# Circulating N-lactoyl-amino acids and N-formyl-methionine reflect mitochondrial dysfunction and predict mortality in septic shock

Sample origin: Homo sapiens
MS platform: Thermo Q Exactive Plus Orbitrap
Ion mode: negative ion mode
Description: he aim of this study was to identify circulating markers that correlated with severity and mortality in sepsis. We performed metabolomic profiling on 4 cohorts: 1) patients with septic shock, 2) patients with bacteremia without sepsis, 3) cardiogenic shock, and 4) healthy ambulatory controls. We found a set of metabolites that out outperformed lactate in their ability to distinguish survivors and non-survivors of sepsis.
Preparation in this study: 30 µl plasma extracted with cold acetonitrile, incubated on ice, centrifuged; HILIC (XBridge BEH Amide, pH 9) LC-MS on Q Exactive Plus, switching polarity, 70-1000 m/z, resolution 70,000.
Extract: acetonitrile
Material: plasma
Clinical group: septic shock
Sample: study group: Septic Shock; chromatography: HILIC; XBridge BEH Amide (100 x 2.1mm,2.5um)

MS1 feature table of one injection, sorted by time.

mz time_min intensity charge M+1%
131.035 3.72 6.5e5 - -
145.014 3.72 6.1e5 - -
144.067 3.72 6.0e5 - -
196.047 3.72 5.9e5 - -
99.045 3.72 5.8e5 - -
405.192 3.72 5.6e5 1 23
106.981 3.72 5.4e5 - -
188.093 3.72 5.4e5 - -
231.992 3.72 5.0e5 - -
234.081 3.72 5.0e5 - -
139.017 3.72 4.7e5 - -
74.025 3.72 4.7e5 - -
260.096 3.72 4.5e5 - -
143.035 3.72 4.1e5 - -
279.233 3.72 3.6e5 1 17
170.082 3.72 3.5e5 - -
281.249 3.72 3.5e5 1 23
185.046 3.72 3.1e5 - -
255.160 3.72 2.7e5 - -
127.015 3.72 2.6e5 - -
240.984 3.72 2.3e5 - -
157.087 3.72 2.3e5 - -
189.004 3.72 2.2e5 - -
108.063 3.72 2.2e5 - -
275.094 3.72 1.9e5 - -
137.987 3.72 1.7e5 - -
253.145 3.72 1.7e5 - -
112.040 3.72 1.6e5 - -
269.212 3.72 1.5e5 - -
143.071 3.72 1.3e5 - -
277.096 3.72 1.3e5 - -
110.025 3.72 1.2e5 - -
361.151 3.72 1.2e5 - -
140.046 3.72 1.1e5 - -
171.066 3.72 1.0e5 - -
91.051 3.72 1.0e5 - -
128.010 3.72 1.0e5 - -
235.042 3.72 8.7e4 - -
120.049 3.72 8.4e4 - -
90.011 3.72 8.3e4 - -
139.051 3.72 7.8e4 - -
438.123 3.72 7.7e4 - -
495.260 3.72 7.4e4 - -
839.336 3.72 7.2e4 - -
124.040 3.72 6.4e4 - -
173.057 3.72 6.4e4 - -
152.035 3.72 5.9e4 - -
180.034 3.74 9.5e5 - -
111.045 3.74 8.3e5 - -
253.083 3.74 5.8e5 - -
115.040 3.74 5.7e5 - -
202.109 3.74 4.4e5 - -
158.046 3.74 3.4e5 - -
249.061 3.74 2.6e5 - -
184.062 3.74 2.5e5 - -
233.045 3.74 2.3e5 - -
549.234 3.74 2.1e5 - -
547.218 3.74 2.1e5 - -
284.991 3.74 1.8e5 - -
251.021 3.74 1.7e5 - -
187.061 3.74 1.7e5 - -
321.155 3.74 1.4e5 - -
206.017 3.74 9.8e4 - -
259.130 3.74 9.1e4 - -
297.028 3.74 9.1e4 - -
155.046 3.74 9.0e4 - -
253.218 3.74 7.5e4 - -
241.217 3.74 6.1e4 - -
113.061 3.74 5.7e4 - -
128.047 3.76 5.9e5 - -
305.055 3.76 5.5e5 - -
307.052 3.76 1.8e5 - -
359.135 3.76 1.6e5 - -
243.160 3.76 1.5e5 - -
322.093 3.76 1.3e5 - -
240.064 3.76 5.6e4 - -
227.202 3.76 5.1e4 - -
149.097 3.78 9.7e5 - -
100.004 3.78 7.1e5 - -
230.023 3.78 5.3e5 - -
366.065 3.78 5.2e5 1 21
259.013 3.78 2.6e5 - -
232.019 3.78 1.8e5 - -
164.023 3.78 1.6e5 - -
337.058 3.78 1.2e5 - -
328.998 3.78 1.2e5 - -
345.156 3.78 1.2e5 - -
193.087 3.78 1.2e5 - -
110.036 3.78 8.3e4 - -
136.040 3.78 7.3e4 - -
93.035 3.80 1.0e6 - -
207.014 3.80 4.0e5 - -
401.145 3.80 2.8e5 - -
232.088 3.80 2.6e5 - -
312.073 3.80 2.6e5 - -
236.103 3.80 2.6e5 - -
96.960 3.80 2.6e5 - -
204.088 3.80 2.2e5 - -
163.007 3.80 2.1e5 - -
226.024 3.80 1.2e5 - -
325.166 3.80 1.1e5 - -
143.131 3.80 1.1e5 - -
125.900 3.80 1.0e5 - -
114.936 3.80 9.5e4 - -
168.041 3.80 8.9e4 - -
118.969 3.80 7.3e4 - -
208.935 3.82 9.8e5 - -
300.018 3.82 9.6e5 - -
224.028 3.82 8.4e5 - -
210.932 3.82 4.0e5 - -
251.094 3.82 3.6e5 - -
303.002 3.82 2.6e5 - -
144.103 3.82 2.2e5 - -
271.130 3.82 2.2e5 - -
100.023 3.82 2.0e5 - -
227.104 3.82 1.9e5 - -
464.301 3.82 1.6e5 - -
197.046 3.82 1.2e5 - -
532.093 3.82 1.2e5 - -
289.636 3.82 1.2e5 - -
158.871 3.82 1.2e5 - -
144.012 3.82 1.1e5 - -
248.064 3.82 1.1e5 - -
289.189 3.82 9.8e4 - -
173.046 3.82 9.5e4 - -
209.934 3.82 8.8e4 - -
223.082 3.82 6.3e4 - -
244.041 3.82 5.7e4 - -
135.895 3.84 9.3e5 - -
116.929 3.84 9.2e5 - -
181.072 3.84 8.1e5 1 6
193.035 3.84 7.4e5 - -
315.042 3.84 7.0e5 1 9
262.039 3.84 7.0e5 - -
194.906 3.84 6.5e5 - -
246.992 3.84 5.9e5 - -
168.832 3.84 5.3e5 - -
121.051 3.84 5.2e5 - -
132.900 3.84 4.0e5 - -
113.024 3.84 3.0e5 - -
137.892 3.84 3.0e5 - -
160.935 3.84 2.8e5 - -
242.044 3.84 2.3e5 - -
182.950 3.84 2.2e5 - -
382.098 3.84 2.0e5 - -
272.104 3.84 2.0e5 - -
343.995 3.84 1.8e5 - -
344.049 3.84 1.7e5 - -
229.119 3.84 1.6e5 - -
160.868 3.84 1.1e5 - -
117.929 3.84 1.1e5 - -
214.997 3.84 1.0e5 - -
170.829 3.84 9.5e4 - -
138.890 3.84 9.0e4 - -
273.092 3.84 8.9e4 - -
163.840 3.84 8.2e4 - -
165.838 3.84 7.6e4 - -
314.151 3.84 7.5e4 - -
113.036 3.84 6.2e4 - -
155.866 3.84 4.7e4 - -
152.884 3.86 8.0e5 - -
201.027 3.86 5.9e5 1 21
298.043 3.86 5.9e5 - -
525.059 3.86 5.5e5 1 27
308.078 3.86 5.4e5 - -
220.971 3.86 5.2e5 - -
213.017 3.86 4.5e5 - -
267.073 3.86 4.3e5 - -
158.021 3.86 3.8e5 - -
175.025 3.86 3.7e5 - -
98.967 3.86 3.7e5 - -
159.103 3.86 3.2e5 - -
147.047 3.86 3.1e5 - -
115.015 3.86 3.1e5 - -
154.881 3.86 2.9e5 - -
267.124 3.86 2.6e5 - -
355.068 3.86 2.3e5 - -
303.050 3.86 2.3e5 - -
252.099 3.86 2.2e5 - -
161.842 3.86 1.9e5 - -
219.037 3.86 1.8e5 - -
305.044 3.86 1.7e5 - -
159.845 3.86 1.6e5 - -
272.795 3.86 1.6e5 - -
231.045 3.86 1.5e5 - -
222.968 3.86 1.5e5 - -
371.105 3.86 1.5e5 - -
177.023 3.86 1.5e5 - -
226.816 3.86 1.3e5 - -
476.183 3.86 1.2e5 - -
261.001 3.86 1.1e5 - -
278.975 3.86 1.1e5 - -
275.036 3.86 1.1e5 - -
294.993 3.86 1.0e5 - -
389.137 3.86 9.9e4 - -
142.087 3.86 9.5e4 - -
157.037 3.86 9.0e4 - -
405.132 3.86 8.9e4 - -
354.164 3.86 8.8e4 - -
162.023 3.86 8.7e4 - -
153.869 3.86 8.6e4 - -
231.027 3.86 7.3e4 - -
146.051 3.86 7.2e4 - -
384.095 3.86 7.2e4 - -
173.057 3.86 7.1e4 - -
300.067 3.86 6.6e4 - -
237.003 3.86 6.5e4 - -
442.143 3.86 6.3e4 - -
281.055 3.86 6.3e4 - -
398.104 3.86 6.0e4 - -
87.020 3.86 5.6e4 - -
127.040 3.86 4.3e4 - -
525.270 3.88 7.9e5 1 29
150.887 3.88 7.8e5 - -
268.801 3.88 7.7e5 - -
157.027 3.88 6.8e5 - -
210.842 3.88 5.7e5 - -
199.038 3.88 4.9e5 - -
270.798 3.88 4.7e5 - -
266.804 3.88 4.5e5 - -
208.845 3.88 4.2e5 - -
225.113 3.88 3.1e5 - -
212.839 3.88 2.6e5 - -
159.024 3.88 2.5e5 - -
284.775 3.88 2.3e5 - -
173.004 3.88 2.2e5 - -
171.832 3.88 2.1e5 - -
561.248 3.88 2.1e5 - -
276.978 3.88 2.1e5 - -
286.772 3.88 1.9e5 - -
186.077 3.88 1.9e5 - -
235.068 3.88 1.8e5 - -
201.035 3.88 1.8e5 - -
328.757 3.88 1.7e5 - -
282.778 3.88 1.5e5 - -
130.087 3.88 1.2e5 - -
189.041 3.88 1.1e5 - -
191.067 3.88 1.0e5 - -
166.861 3.88 9.8e4 - -
188.056 3.88 9.8e4 - -
168.858 3.88 9.7e4 - -
330.754 3.88 9.1e4 - -
384.718 3.88 8.8e4 - -
342.734 3.88 8.5e4 - -
229.048 3.88 7.3e4 - -
129.092 3.88 6.6e4 - -
214.836 3.88 6.5e4 - -
239.129 3.88 6.3e4 - -
228.813 3.88 5.9e4 - -
288.769 3.88 5.8e4 - -
388.712 3.88 5.5e4 - -
87.045 3.90 1.0e6 - -
82.954 3.90 7.5e5 - -
196.038 3.90 7.1e5 - -
169.834 3.90 4.2e5 - -
167.837 3.90 4.1e5 - -
241.145 3.90 3.3e5 - -
251.129 3.90 3.1e5 - -
84.951 3.90 2.8e5 - -
326.760 3.90 2.2e5 - -
198.035 3.90 2.1e5 - -
535.218 3.90 2.0e5 - -
199.805 3.90 1.9e5 - -
233.103 3.90 1.5e5 - -
467.229 3.90 1.3e5 - -
324.763 3.90 1.1e5 - -
261.089 3.90 8.8e4 - -
231.064 3.90 8.8e4 - -
386.716 3.90 8.3e4 - -
109.041 3.90 8.3e4 - -
269.051 3.90 8.3e4 - -
344.731 3.90 8.0e4 - -
224.819 3.90 7.2e4 - -
331.919 3.90 7.0e4 - -
173.829 3.90 6.6e4 - -
168.067 3.90 5.2e4 - -
325.081 3.92 7.4e5 1 11
197.808 3.92 3.7e5 - -
399.130 3.92 3.3e5 - -
195.811 3.92 2.8e5 - -
229.145 3.92 1.8e5 - -
368.117 3.92 1.3e5 - -
192.023 3.92 7.4e4 - -
170.057 3.92 6.1e4 - -
315.181 3.92 6.0e4 - -
84.029 3.92 5.0e4 - -
401.146 3.95 4.7e5 1 21
279.099 3.95 1.6e5 - -
211.047 3.95 1.2e5 - -
181.123 3.95 6.9e4 - -
83.050 3.95 5.3e4 - -
236.056 3.95 5.2e4 - -
99.045 3.97 8.4e5 - -
98.949 3.97 2.2e5 - -
232.976 3.97 1.6e5 - -
143.035 3.97 1.1e5 - -
100.946 3.97 7.3e4 - -
132.921 3.97 6.3e4 - -
134.918 3.97 4.1e4 - -
316.890 3.97 4.1e4 - -
236.953 3.97 4.0e4 - -
131.071 3.99 4.9e5 - -
74.962 3.99 8.4e4 - -
551.250 3.99 6.2e4 - -
279.023 3.99 4.9e4 - -
236.971 3.99 4.4e4 - -
172.958 3.99 4.0e4 - -
209.013 4.01 2.3e5 - -
127.001 4.01 8.2e4 - -
257.819 4.01 8.1e4 - -
125.900 4.01 7.7e4 - -
164.035 4.01 6.7e4 - -
106.041 4.01 6.0e4 - -
119.947 4.03 3.1e5 - -
282.989 4.03 1.9e5 - -
378.956 4.03 1.5e5 - -
250.982 4.03 9.1e4 - -
140.913 4.03 5.9e4 - -
167.932 4.03 5.6e4 - -
142.910 4.03 4.7e4 - -
132.020 4.03 4.1e4 - -
171.066 4.03 4.1e4 - -
227.104 4.05 7.6e5 - -
539.250 4.05 7.0e5 - -
239.059 4.05 6.1e5 - -
116.050 4.05 4.9e5 - -
443.156 4.05 3.8e5 1 22
319.000 4.05 3.8e5 - -
487.113 4.05 3.4e5 - -
241.056 4.05 2.0e5 - -
320.997 4.05 2.0e5 - -
204.080 4.05 1.9e5 - -
376.958 4.05 1.2e5 - -
327.652 4.05 1.1e5 - -
147.030 4.07 7.0e5 - -
525.059 4.07 6.8e5 1 27
349.017 4.07 5.0e5 - -
121.029 4.07 4.8e5 - -
429.154 4.07 4.5e5 - -
407.173 4.07 3.0e5 - -
397.088 4.07 2.7e5 - -
235.045 4.07 2.2e5 - -
148.991 4.07 1.6e5 - -
142.066 4.07 1.3e5 - -
288.060 4.07 1.2e5 - -
343.044 4.07 1.0e5 - -
288.986 4.09 7.8e5 - -
274.003 4.09 7.6e5 - -
314.994 4.09 6.0e5 - -
283.118 4.09 5.4e5 - -
270.975 4.09 5.0e5 - -
291.996 4.09 4.7e5 - -
118.031 4.09 4.4e5 - -
285.086 4.09 3.4e5 - -
277.015 4.09 3.2e5 - -
367.151 4.09 3.2e5 - -
273.986 4.09 3.1e5 - -
285.146 4.09 2.7e5 - -
335.116 4.09 1.6e5 - -
99.020 4.09 1.5e5 - -
339.056 4.09 1.3e5 - -
259.031 4.09 1.3e5 - -
378.241 4.09 9.7e4 - -
283.012 4.09 9.2e4 - -
289.986 4.09 8.0e4 - -
272.989 4.09 7.7e4 - -
71.014 4.11 8.3e5 - -
263.092 4.11 7.6e5 - -
185.076 4.11 7.2e5 - -
227.032 4.11 7.1e5 - -
93.039 4.11 7.0e5 - -
174.037 4.11 5.9e5 - -
277.073 4.11 5.6e5 - -
356.070 4.11 5.2e5 - -
428.157 4.11 3.5e5 - -
399.129 4.11 2.7e5 - -
301.166 4.11 2.5e5 - -
88.049 4.11 2.2e5 - -
153.042 4.11 2.1e5 - -
114.936 4.11 1.8e5 - -
283.030 4.11 1.8e5 - -
117.034 4.11 1.7e5 - -
121.944 4.11 1.7e5 - -
269.088 4.11 1.7e5 - -
269.979 4.11 1.5e5 - -
291.000 4.11 1.3e5 - -
217.012 4.11 1.2e5 - -
135.027 4.11 1.1e5 - -
279.012 4.11 9.6e4 - -
373.101 4.11 8.3e4 - -
360.077 4.13 9.8e5 1 9
206.067 4.13 6.8e5 - -
115.020 4.13 6.3e5 - -
207.058 4.13 6.1e5 - -
425.147 4.13 5.8e5 - -
246.075 4.13 4.2e5 - -
280.083 4.13 3.9e5 - -
309.086 4.13 3.2e5 - -
359.080 4.13 3.0e5 - -
273.075 4.13 2.5e5 - -
